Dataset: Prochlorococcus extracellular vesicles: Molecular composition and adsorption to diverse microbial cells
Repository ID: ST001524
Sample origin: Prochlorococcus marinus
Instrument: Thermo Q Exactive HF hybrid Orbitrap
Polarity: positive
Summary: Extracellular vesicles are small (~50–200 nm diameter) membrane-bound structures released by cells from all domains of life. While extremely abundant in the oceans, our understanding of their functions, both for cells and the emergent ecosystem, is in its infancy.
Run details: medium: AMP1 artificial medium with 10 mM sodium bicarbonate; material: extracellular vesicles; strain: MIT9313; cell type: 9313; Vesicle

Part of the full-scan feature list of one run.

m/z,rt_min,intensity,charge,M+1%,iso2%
340.805,24.43,4.8e5,-,-,-
880.683,24.43,4.8e5,-,-,-
256.860,24.43,4.5e5,-,-,-
774.719,24.43,4.5e5,-,-,-
572.743,24.43,4.5e5,-,-,-
246.882,24.43,3.9e5,-,-,-
512.767,24.43,3.9e5,-,-,-
632.764,24.43,3.8e5,-,-,-
530.777,24.43,3.7e5,-,-,-
760.745,24.43,3.5e5,-,-,-
508.795,24.43,3.5e5,-,-,-
548.782,24.43,3.4e5,-,-,-
530.745,24.43,3.3e5,-,-,-
326.853,24.43,3.2e5,-,-,-
676.760,24.43,3.2e5,-,-,-
300.850,24.43,3.2e5,-,-,-
528.715,24.43,3.2e5,-,-,-
119.982,24.43,3.1e5,-,-,-
694.681,24.43,3.0e5,-,-,-
566.734,24.43,2.8e5,-,-,-
648.654,24.43,2.5e5,-,-,-
672.699,24.43,2.3e5,-,-,-
268.881,24.43,2.1e5,-,-,-
422.750,24.43,2.1e5,-,-,-
636.705,24.43,2.0e5,-,-,-
408.804,24.43,2.0e5,-,-,-
508.763,24.43,1.9e5,-,-,-
144.077,24.43,1.8e5,-,-,-
460.744,24.44,5.5e5,-,-,-
422.815,24.44,5.0e5,-,-,-
532.808,24.44,4.4e5,-,-,-
326.887,24.44,4.2e5,-,-,-
650.716,24.44,4.0e5,-,-,-
262.856,24.44,3.9e5,-,-,-
504.735,24.44,3.7e5,-,-,-
464.799,24.44,3.6e5,-,-,-
542.690,24.44,3.6e5,-,-,-
608.751,24.44,3.5e5,-,-,-
616.789,24.44,3.4e5,-,-,-
552.759,24.44,3.3e5,-,-,-
630.734,24.44,3.1e5,-,-,-
728.691,24.44,3.1e5,-,-,-
460.771,24.44,3.0e5,-,-,-
398.770,24.44,2.8e5,-,-,-
408.839,24.44,2.8e5,-,-,-
180.872,24.44,2.7e5,-,-,-
570.763,24.44,2.7e5,-,-,-
486.782,24.44,2.7e5,-,-,-
386.825,24.44,2.6e5,-,-,-
482.753,24.44,2.6e5,-,-,-
492.790,24.44,2.5e5,-,-,-
234.870,24.44,2.5e5,-,-,-
568.705,24.44,2.4e5,-,-,-
714.716,24.44,2.4e5,-,-,-
564.755,24.44,2.3e5,-,-,-
424.780,24.44,2.3e5,-,-,-
362.812,24.44,2.1e5,-,-,-
480.773,24.44,1.8e5,-,-,-
384.794,24.46,4.5e5,-,-,-
544.753,24.46,4.2e5,-,-,-
284.866,24.46,3.5e5,-,-,-
648.737,24.46,3.2e5,-,-,-
462.739,24.46,3.0e5,-,-,-
276.832,24.46,3.0e5,-,-,-
314.788,24.46,2.9e5,-,-,-
644.710,24.46,2.7e5,-,-,-
310.880,24.46,2.5e5,-,-,-
692.734,24.46,2.2e5,-,-,-
462.769,24.46,2.0e5,-,-,-
370.851,24.46,1.8e5,-,-,-
358.809,24.46,1.8e5,-,-,-
424.812,24.46,1.5e5,-,-,-
354.780,24.47,4.8e5,-,-,-
380.791,24.47,4.3e5,-,-,-
448.825,24.47,4.0e5,-,-,-
164.898,24.47,3.9e5,-,-,-
314.819,24.47,3.8e5,-,-,-
274.858,24.47,3.7e5,-,-,-
528.741,24.47,3.3e5,-,-,-
522.772,24.47,3.2e5,-,-,-
340.798,24.47,3.2e5,-,-,-
422.777,24.47,3.0e5,-,-,-
260.850,24.47,2.9e5,-,-,-
342.835,24.47,2.8e5,-,-,-
138.919,24.47,2.8e5,-,-,-
250.051,24.47,2.8e5,-,-,-
364.843,24.47,2.7e5,-,-,-
276.824,24.47,2.6e5,-,-,-
470.807,24.47,2.6e5,-,-,-
396.765,24.47,2.5e5,-,-,-
402.799,24.47,2.5e5,-,-,-
260.883,24.47,2.4e5,-,-,-
356.805,24.47,2.2e5,-,-,-
610.782,24.47,2.2e5,-,-,-
309.883,24.47,2.1e5,-,-,-
236.832,24.47,2.1e5,-,-,-
392.826,24.47,2.1e5,-,-,-
586.737,24.47,1.9e5,-,-,-
664.711,24.47,1.9e5,-,-,-
634.705,24.47,1.6e5,-,-,-
300.841,24.49,3.2e5,-,-,-
348.869,24.49,2.5e5,-,-,-
232.842,24.49,2.5e5,-,-,-
163.098,24.49,2.0e5,-,-,-
296.834,24.49,1.9e5,-,-,-
358.835,24.49,1.8e5,-,-,-
188.942,24.49,1.6e5,-,-,-
136.087,24.50,3.7e5,-,-,-
244.908,24.50,2.8e5,-,-,-
472.772,24.50,1.9e5,-,-,-
227.971,24.50,1.3e5,-,-,-
170.093,24.50,1.2e5,-,-,-
290.800,24.52,3.1e5,-,-,-
280.860,24.52,3.1e5,-,-,-
238.869,24.52,2.2e5,-,-,-
250.808,24.52,2.1e5,-,-,-
222.895,24.52,1.9e5,-,-,-
182.902,24.53,4.2e5,-,-,-
199.949,24.53,4.0e5,-,-,-
302.842,24.53,3.6e5,-,-,-
342.861,24.53,3.4e5,-,-,-
264.886,24.53,3.0e5,-,-,-
252.844,24.53,2.8e5,-,-,-
205.957,24.53,2.7e5,-,-,-
344.858,24.53,2.3e5,-,-,-
234.865,24.53,2.1e5,-,-,-
380.817,24.53,2.0e5,-,-,-
214.850,24.53,1.8e5,-,-,-
382.814,24.53,1.7e5,-,-,-
488.747,24.53,1.3e5,-,-,-
334.790,24.53,1.0e5,-,-,-
152.920,24.55,3.7e5,-,-,-
95.061,24.55,3.4e5,-,-,-
219.930,24.55,3.3e5,-,-,-
176.894,24.55,2.1e5,-,-,-
138.944,24.55,1.6e5,-,-,-
398.789,24.55,1.6e5,-,-,-
354.793,24.55,1.4e5,-,-,-
187.945,24.55,1.4e5,-,-,-
230.913,24.55,1.3e5,-,-,-
292.824,24.55,1.2e5,-,-,-
360.801,24.55,1.2e5,-,-,-
100.087,24.55,1.1e5,-,-,-
139.978,24.55,8.7e4,-,-,-
198.876,24.56,4.5e5,-,-,-
116.107,24.56,9.9e4,-,-,-
168.113,24.56,8.7e4,-,-,-
226.930,24.56,8.2e4,-,-,-
149.082,24.58,2.7e5,-,-,-
316.837,24.58,2.7e5,-,-,-
360.833,24.58,2.4e5,-,-,-
179.007,24.58,2.1e5,-,-,-
153.958,24.58,2.1e5,-,-,-
94.066,24.58,2.0e5,-,-,-
86.072,24.58,2.0e5,-,-,-
96.056,24.58,1.9e5,-,-,-
96.045,24.58,1.6e5,-,-,-
179.093,24.58,1.5e5,-,-,-
100.051,24.59,3.6e5,-,-,-
260.876,24.59,3.1e5,-,-,-
203.956,24.59,3.0e5,-,-,-
338.819,24.59,2.6e5,-,-,-
104.082,24.59,1.5e5,-,-,-
163.996,24.59,9.4e4,-,-,-
177.977,24.59,8.3e4,-,-,-
158.154,24.59,8.2e4,-,-,-
126.078,24.59,7.6e4,-,-,-
238.894,24.61,4.7e5,1,17,21
300.863,24.61,3.2e5,-,-,-
294.855,24.61,2.8e5,-,-,-
119.090,24.61,2.8e5,-,-,-
276.850,24.61,2.6e5,-,-,-
322.845,24.61,2.6e5,-,-,-
163.133,24.61,2.2e5,-,-,-
156.077,24.61,1.8e5,-,-,-
244.902,24.61,1.8e5,-,-,-
215.093,24.61,1.7e5,-,-,-
109.076,24.61,1.6e5,-,-,-
366.840,24.61,1.2e5,-,-,-
224.128,24.61,1.2e5,-,-,-
216.085,24.61,1.0e5,-,-,-
110.060,24.61,9.4e4,-,-,-
148.967,24.61,7.4e4,-,-,-
214.939,24.61,6.5e4,-,-,-
191.093,24.61,6.3e4,-,-,-
137.980,24.62,5.2e5,-,-,-
102.128,24.62,3.8e5,-,-,-
114.067,24.62,3.2e5,-,-,-
152.082,24.62,3.1e5,-,-,-
254.868,24.62,2.5e5,-,-,-
118.123,24.62,2.4e5,-,-,-
166.098,24.62,2.0e5,-,-,-
84.056,24.62,1.9e5,-,-,-
218.897,24.62,1.3e5,-,-,-
130.061,24.62,1.1e5,-,-,-
148.097,24.62,1.0e5,-,-,-
262.874,24.62,8.1e4,-,-,-
103.051,24.62,7.8e4,-,-,-
165.077,24.62,7.4e4,-,-,-
177.114,24.62,7.3e4,-,-,-
